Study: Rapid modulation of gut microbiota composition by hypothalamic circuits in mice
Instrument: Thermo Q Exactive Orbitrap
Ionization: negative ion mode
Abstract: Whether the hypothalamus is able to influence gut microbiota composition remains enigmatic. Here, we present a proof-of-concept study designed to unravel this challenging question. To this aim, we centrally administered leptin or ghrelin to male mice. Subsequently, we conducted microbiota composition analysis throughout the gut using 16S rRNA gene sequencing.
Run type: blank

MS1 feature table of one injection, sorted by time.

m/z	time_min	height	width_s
166.0269	6.04	2.8e4	74
128.0116	6.09	5.0e4	340
292.8700	6.09	4.0e4	55
229.0131	6.09	3.1e4	26
211.9145	6.14	5.6e4	110
249.8915	6.14	5.1e4	129
273.0759	6.14	5.0e4	129
263.8553	6.14	2.8e4	39
163.9145	6.14	2.6e4	19
71.0139	6.14	2.4e4	35
282.8412	6.20	1.5e5	90
175.0261	6.20	1.1e5	16
220.9274	6.20	8.3e4	113
91.0216	6.20	5.3e4	78
192.8566	6.20	4.5e4	26
112.0167	6.20	4.5e4	203
94.0122	6.20	4.3e4	61
133.9933	6.20	4.1e4	65
202.9466	6.20	3.7e4	61
101.9820	6.20	3.6e4	45
266.8511	6.20	2.9e4	55
142.9828	6.25	1.0e5	52
164.0115	6.25	3.3e4	61
125.9302	6.31	2.3e5	39
140.9818	6.31	1.4e5	201
249.9218	6.31	1.2e5	123
289.9021	6.31	8.7e4	103
248.0800	6.31	8.0e4	16
228.9794	6.31	5.7e4	55
175.0622	6.31	4.8e4	182
157.9324	6.31	4.2e4	58
181.9482	6.31	4.2e4	78
188.0110	6.31	4.2e4	19
417.8732	6.31	3.8e4	58
184.8954	6.31	2.7e4	23
192.9121	6.31	2.5e4	39
168.9906	6.31	2.4e4	23
220.8737	6.36	1.4e5	161
181.9388	6.36	1.2e5	195
146.9612	6.36	6.9e4	55
